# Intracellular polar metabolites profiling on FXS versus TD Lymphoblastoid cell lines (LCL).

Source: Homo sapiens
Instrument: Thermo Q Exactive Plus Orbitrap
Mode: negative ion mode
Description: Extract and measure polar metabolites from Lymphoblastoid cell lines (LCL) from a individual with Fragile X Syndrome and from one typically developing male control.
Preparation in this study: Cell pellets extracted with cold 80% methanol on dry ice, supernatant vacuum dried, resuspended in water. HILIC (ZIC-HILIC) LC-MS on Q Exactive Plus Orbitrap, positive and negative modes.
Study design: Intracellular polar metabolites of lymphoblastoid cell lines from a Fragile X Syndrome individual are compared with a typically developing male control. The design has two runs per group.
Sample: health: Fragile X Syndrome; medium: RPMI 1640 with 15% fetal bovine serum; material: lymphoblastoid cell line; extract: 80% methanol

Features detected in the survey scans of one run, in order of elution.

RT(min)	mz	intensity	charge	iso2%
7.43	346.879	4.4e4	-	-
7.43	266.804	6.7e4	-	-
7.43	370.140	4.1e4	-	-
7.45	80.964	3.9e5	-	-
7.45	133.886	2.5e5	-	-
7.45	110.974	1.2e5	-	-
7.45	191.019	8.6e4	-	-
7.45	366.886	8.1e4	1	-
7.45	267.035	6.4e4	-	-
7.45	210.842	6.4e4	-	-
7.45	406.902	5.7e4	1	-
7.45	311.042	3.7e4	-	-
7.48	107.024	4.1e5	-	-
7.48	175.062	3.8e5	-	-
7.48	124.050	3.8e5	-	-
7.48	125.034	2.9e5	-	-
7.48	152.045	2.1e5	-	-
7.48	169.097	1.8e5	-	-
7.48	192.889	1.0e5	-	-
7.48	174.860	9.7e4	-	-
7.48	243.099	9.6e4	-	-
7.48	229.083	8.6e4	-	-
7.48	108.901	8.6e4	-	-
7.48	242.104	7.7e4	-	-
7.48	241.084	7.2e4	-	-
7.48	72.992	6.3e4	-	-
7.48	199.001	6.1e4	-	-
7.48	348.087	6.1e4	-	-
7.48	231.087	5.7e4	-	-
7.48	225.054	5.1e4	-	-
7.48	223.074	5.0e4	-	-
7.48	89.020	4.8e4	-	-
7.48	230.068	4.6e4	-	-
7.48	304.016	4.5e4	-	-
7.50	110.035	2.7e5	-	-
7.50	179.055	2.5e5	-	-
7.50	320.092	1.2e5	1	-
7.50	306.013	4.4e4	-	-
7.51	348.888	5.8e4	-	-
7.53	144.869	3.0e5	-	-
7.53	98.973	2.6e5	-	-
7.53	185.118	5.2e4	-	-
7.55	78.958	2.3e5	-	-
7.55	80.973	1.5e5	-	-
7.55	125.000	9.9e4	-	-
7.55	94.994	8.6e4	-	-
7.55	176.858	7.6e4	-	-
7.55	92.959	7.6e4	-	-
7.55	191.816	4.6e4	-	-
7.55	239.115	5.5e4	1	-
7.57	326.065	2.5e5	1	36
7.57	288.877	1.5e5	-	-
7.57	100.970	8.5e4	-	-
7.57	74.939	4.9e4	-	-
7.57	290.874	4.9e4	3	-
7.60	70.945	1.6e5	-	-
7.60	196.064	1.3e5	-	-
7.60	321.050	1.3e5	-	-
7.60	197.957	1.2e5	-	-
7.60	179.859	7.4e4	-	-
7.60	148.890	5.7e4	-	-
7.60	112.998	4.5e4	-	-
7.62	146.866	3.2e5	-	-
7.62	144.869	3.2e5	-	-
7.62	72.942	2.2e5	-	-
7.62	286.880	2.1e5	-	-
7.62	99.969	1.3e5	-	-
7.62	148.863	1.0e5	-	-
7.62	96.959	9.8e4	-	-
7.62	194.058	9.1e4	-	-
7.62	168.849	8.8e4	-	-
7.62	234.931	8.1e4	-	-
7.62	82.971	7.2e4	-	-
7.62	96.999	6.7e4	-	-
7.62	170.846	6.6e4	-	-
7.62	174.946	6.5e4	-	-
7.62	226.868	6.5e4	-	-
7.62	208.902	6.4e4	-	-
7.62	229.049	6.4e4	-	-
7.62	153.030	6.3e4	-	-
7.62	187.073	6.0e4	-	-
7.62	228.866	6.0e4	-	-
7.62	360.087	5.4e4	-	-
7.62	227.070	5.3e4	-	-
7.62	224.094	5.2e4	-	-
7.62	268.914	5.0e4	-	-
7.62	225.055	4.9e4	-	-
7.62	230.068	4.8e4	-	-
7.62	210.899	4.7e4	-	-
7.62	250.093	4.7e4	-	-
7.62	252.066	4.6e4	-	-
7.62	236.078	4.6e4	-	-
7.62	344.110	4.5e4	-	-
7.62	243.065	4.2e4	-	-
7.62	319.241	4.1e4	-	-
7.62	266.116	4.0e4	-	-
7.62	119.985	3.9e4	-	-
7.62	126.902	3.9e4	-	-
7.62	270.111	3.9e4	-	-
7.62	244.856	3.9e4	-	-
7.65	198.954	4.1e5	-	-
7.65	96.921	3.2e5	-	-
7.65	252.942	2.5e5	-	-
7.65	96.965	2.1e5	-	-
7.65	132.945	1.4e5	-	-
7.65	346.891	1.4e5	-	-
7.65	251.945	7.4e4	-	-
7.65	253.942	4.6e4	-	-
7.65	272.795	3.7e4	-	-
7.67	90.026	2.9e5	-	-
7.67	88.003	2.6e5	-	-
7.67	172.957	2.0e5	-	-
7.67	306.077	1.7e5	-	-
7.67	122.019	1.6e5	-	-
7.67	180.859	1.5e5	-	-
7.67	364.889	1.5e5	1	-
7.67	210.078	1.3e5	-	-
7.67	268.801	1.1e5	-	-
7.67	310.902	1.0e5	1	-
7.67	150.885	1.0e5	-	-
7.67	254.939	9.5e4	-	-
7.67	270.798	9.2e4	-	-
7.67	292.892	8.1e4	-	-
7.67	233.924	8.0e4	-	-
7.67	364.119	7.8e4	1	-
7.67	234.921	7.7e4	-	-
7.67	370.869	6.7e4	-	-
7.67	182.861	6.1e4	-	-
7.67	245.125	5.9e4	-	-
7.67	289.909	5.7e4	-	-
7.67	284.775	4.7e4	-	-
7.67	236.928	4.4e4	-	-
7.67	275.935	4.3e4	-	-
7.67	218.104	3.9e4	-	-
7.67	442.867	3.8e4	-	-
7.67	238.073	3.8e4	-	-
7.68	330.919	3.1e5	1	40
7.68	288.909	2.8e5	-	-
7.68	379.083	1.6e5	1	-
7.68	276.932	1.4e5	-	-
7.68	258.921	1.2e5	-	-
7.68	287.912	1.1e5	-	-
7.68	336.899	1.1e5	-	-
7.68	329.923	6.9e4	-	-
7.68	318.010	5.5e4	-	-
7.69	168.831	3.9e5	-	-
7.69	319.007	3.3e5	1	39
7.69	283.030	2.7e5	-	-
7.69	209.934	2.0e5	-	-
7.69	275.054	2.0e5	1	27
7.69	119.024	1.8e5	-	-
7.69	216.089	1.8e5	-	-
7.69	214.073	1.4e5	-	-
7.69	228.089	1.3e5	-	-
7.69	161.841	1.3e5	-	-
7.69	361.007	1.1e5	1	-
7.69	135.894	1.1e5	-	-
7.69	205.072	1.1e5	-	-
7.69	178.858	1.1e5	-	-
7.69	159.844	1.0e5	-	-
7.69	311.912	1.0e5	-	-
7.69	282.034	9.4e4	-	-
7.69	328.169	9.0e4	-	-
7.69	226.073	8.0e4	-	-
7.69	330.077	7.4e4	-	-
7.69	268.902	6.5e4	-	-
7.69	170.828	6.3e4	-	-
7.69	267.100	6.1e4	-	-
7.69	223.074	5.1e4	-	-
7.69	229.049	4.7e4	-	-
7.69	225.971	4.6e4	-	-
7.69	227.105	4.5e4	-	-
7.69	241.120	4.3e4	-	-
7.69	121.981	4.0e4	-	-
7.69	248.804	3.9e4	-	-
7.69	252.074	3.9e4	-	-
7.69	315.905	3.9e4	-	-
7.69	226.109	3.8e4	-	-
7.70	280.999	6.5e4	1	-
7.72	136.890	2.7e5	-	-
7.72	122.019	1.8e5	-	-
7.72	154.868	1.2e5	-	-
7.72	82.953	1.1e5	-	-
7.72	138.859	7.9e4	-	-
7.72	98.948	5.5e4	-	-
7.72	329.153	5.3e4	1	43
7.72	256.059	4.8e4	-	-
7.72	245.924	4.5e4	-	-
7.72	294.179	4.4e4	-	-
7.72	258.837	4.0e4	-	-
7.72	234.803	4.0e4	-	-
7.72	273.102	3.9e4	-	-
7.72	329.172	3.7e4	-	-
7.72	261.055	4.8e4	-	-
7.74	170.832	3.1e5	-	-
7.74	168.835	1.7e5	-	-
7.74	173.828	1.5e5	-	-
7.74	172.829	1.3e5	-	-
7.74	201.801	1.2e5	-	-
7.74	94.993	4.2e4	-	-
7.77	164.835	1.0e5	-	-
7.77	137.046	6.7e4	-	-
7.77	193.815	5.6e4	-	-
7.77	246.922	5.3e4	-	-
7.79	74.023	2.2e5	-	-
7.79	211.001	1.5e5	-	-
7.79	143.034	1.4e5	-	-
7.79	124.027	1.3e5	-	-
7.79	215.092	8.3e4	-	-
7.79	72.992	8.3e4	-	-
7.79	160.062	6.5e4	-	-
7.79	158.081	5.9e4	-	-
7.79	144.110	5.8e4	-	-
7.79	99.080	5.6e4	-	-
7.79	174.828	5.3e4	-	-
7.79	80.010	5.1e4	-	-
7.81	143.070	1.8e5	-	-
7.81	176.009	9.6e4	-	-
7.81	145.086	7.5e4	-	-
7.81	137.023	6.6e4	-	-
7.81	178.006	5.4e4	-	-
7.81	153.030	5.3e4	-	-
7.81	151.039	4.9e4	-	-
7.81	141.055	4.5e4	-	-
7.81	125.899	4.1e4	-	-
7.81	125.096	4.0e4	-	-
7.82	347.075	2.2e5	1	46
7.84	129.018	3.1e5	-	-
7.84	664.119	3.1e5	1	9
7.84	146.965	1.6e5	-	-
7.84	119.946	1.4e5	-	-
7.84	185.118	9.8e4	-	-
7.84	138.019	9.6e4	-	-
7.84	298.114	9.2e4	1	-
7.84	102.018	8.1e4	-	-
7.84	196.054	7.7e4	-	-
7.84	121.943	5.0e4	-	-
7.86	168.024	5.8e4	-	-
7.86	170.042	5.3e4	-	-
7.86	90.932	4.8e4	-	-
7.86	331.555	4.1e4	-	-
7.86	185.046	3.9e4	-	-
7.89	122.035	4.0e5	-	-
7.89	188.009	1.4e5	-	-
7.89	223.024	1.2e5	1	-
7.89	116.024	1.2e5	-	-
7.89	166.061	1.0e5	-	-
7.89	158.046	9.6e4	-	-
7.89	161.082	7.8e4	-	-
7.89	191.093	7.6e4	-	-
7.89	210.078	7.1e4	-	-
7.89	146.054	7.0e4	-	-
7.89	177.041	6.8e4	-	-
7.89	174.066	6.7e4	-	-
7.89	199.073	6.2e4	-	-
7.89	193.072	6.0e4	-	-
7.89	173.117	5.8e4	-	-
7.89	190.006	5.8e4	-	-
7.89	83.012	5.7e4	-	-
7.89	135.019	5.7e4	-	-
7.89	211.073	5.6e4	-	-
7.89	119.060	5.6e4	-	-
7.89	158.035	5.5e4	-	-
7.89	199.062	5.4e4	-	-
7.89	196.062	5.3e4	-	-
7.89	176.046	4.9e4	-	-
7.89	158.071	4.8e4	-	-
7.89	200.057	4.8e4	-	-
7.89	201.089	4.7e4	-	-
7.89	126.018	4.4e4	-	-
7.89	269.116	3.9e4	-	-
7.91	245.043	3.3e5	1	43
7.91	139.983	2.5e5	-	-
7.91	166.027	1.6e5	-	-
7.91	239.140	9.9e4	-	-
7.91	97.028	8.0e4	-	-
7.91	108.055	7.5e4	-	-
7.91	96.976	6.5e4	-	-
7.91	142.040	5.5e4	-	-
7.91	176.057	4.7e4	-	-
7.91	146.060	4.6e4	-	-
7.91	146.045	4.4e4	-	-
7.91	310.115	1.9e5	1	4
7.91	302.101	6.5e4	-	-
7.93	292.073	1.8e5	1	30
7.93	242.080	1.4e5	1	-
7.93	197.021	1.1e5	-	-
7.93	119.034	1.1e5	-	-
7.93	188.020	7.2e4	-	-
7.93	133.991	6.9e4	-	-
7.94	257.819	1.5e5	-	-
7.94	255.822	1.5e5	-	-
7.94	259.816	5.1e4	-	-
7.96	122.019	1.6e5	-	-
7.96	105.018	7.1e4	-	-
7.96	319.100	4.7e4	-	-
7.96	99.969	4.6e4	-	-
7.96	283.091	4.3e4	-	-
7.96	256.096	1.2e5	-	-
7.98	242.052	2.2e5	-	-
7.98	367.105	1.3e5	1	-
7.98	111.055	1.2e5	-	-
7.98	203.093	9.1e4	-	-
7.98	127.014	8.5e4	-	-
7.98	76.003	6.9e4	-	-
7.98	169.122	6.3e4	-	-
7.98	148.062	5.5e4	-	-
7.98	280.236	5.3e4	-	-
7.98	121.981	4.8e4	-	-
7.98	163.839	4.7e4	-	-
7.98	294.135	3.8e4	-	-
7.98	94.993	3.8e4	-	-
8.01	138.066	1.4e5	-	-
8.01	112.050	1.1e5	-	-
8.01	382.551	9.9e4	2	-
8.01	122.030	6.4e4	-	-
8.01	125.023	6.3e4	-	-
8.01	378.089	5.8e4	-	-
8.01	217.037	5.6e4	-	-
8.01	115.050	5.6e4	-	-
8.03	71.012	2.2e5	-	-
8.03	116.927	1.1e5	-	-
8.03	167.107	5.2e4	-	-
8.03	98.035	4.8e4	-	-
8.03	293.010	4.6e4	-	-
8.03	215.056	4.3e4	-	-
8.05	130.040	4.1e5	-	-
8.05	90.008	3.3e5	-	-
8.05	189.077	2.8e5	-	-
8.05	147.067	2.8e5	-	-
8.05	107.043	2.7e5	-	-
8.05	172.062	2.4e5	-	-
8.05	198.078	2.3e5	-	-
8.05	202.073	1.9e5	-	-
8.05	160.051	1.8e5	-	-
8.05	149.046	1.8e5	-	-
8.05	144.056	1.7e5	-	-
8.05	133.040	1.6e5	-	-
8.05	146.071	1.6e5	-	-
8.05	216.089	1.5e5	-	-
8.05	208.984	1.5e5	-	-
8.05	213.089	1.5e5	-	-
8.05	146.035	1.4e5	-	-
8.05	214.073	1.4e5	-	-
8.05	210.078	1.3e5	-	-
8.05	212.094	1.2e5	-	-
8.05	181.965	1.2e5	-	-
8.05	158.046	1.2e5	-	-
8.05	133.059	1.2e5	-	-
8.05	123.019	1.2e5	-	-
8.05	200.093	1.2e5	-	-
8.05	162.077	1.1e5	-	-
8.05	120.019	1.1e5	-	-
8.05	108.055	1.0e5	-	-
8.05	164.082	9.7e4	-	-
8.05	191.093	9.1e4	-	-
8.05	204.088	8.2e4	-	-
8.05	237.089	8.2e4	-	-
8.05	230.104	7.7e4	-	-
8.05	203.056	7.6e4	-	-
8.05	159.030	7.6e4	-	-
8.05	232.084	7.5e4	-	-
8.05	203.020	7.3e4	-	-
8.05	96.055	7.1e4	-	-
8.05	142.040	6.9e4	-	-
8.05	158.071	6.9e4	-	-
8.05	178.061	6.3e4	-	-
8.05	167.057	6.3e4	-	-
8.05	217.072	6.2e4	-	-
8.05	185.046	5.7e4	-	-
8.05	146.045	5.6e4	-	-
8.05	170.046	5.4e4	-	-
8.05	125.060	5.2e4	-	-
8.05	307.115	5.1e4	-	-
8.05	201.040	4.9e4	-	-
8.05	238.108	4.9e4	-	-
8.05	251.105	4.6e4	-	-
8.05	318.077	4.3e4	-	-
8.05	140.034	4.2e4	-	-
8.05	187.073	3.9e4	-	-
8.05	97.003	3.9e4	-	-
8.08	220.028	5.4e4	-	-
8.08	325.126	2.1e5	1	2
8.10	292.059	2.0e5	1	4
8.10	304.071	1.2e5	-	-
8.10	273.000	1.1e5	-	-
8.10	313.113	7.0e4	-	-
8.10	261.029	4.4e4	-	-
8.10	97.106	3.9e4	-	-
8.10	436.113	1.5e5	1	19
8.10	471.071	8.6e4	1	-
8.10	335.095	7.0e4	1	-
8.12	201.077	2.0e5	-	-
8.12	124.000	1.8e5	-	-
8.12	225.089	1.4e5	-	-
8.12	297.973	8.8e4	-	-
8.12	231.099	8.0e4	-	-
8.12	243.100	8.0e4	-	-
8.12	181.038	7.9e4	-	-
8.12	229.084	7.4e4	-	-
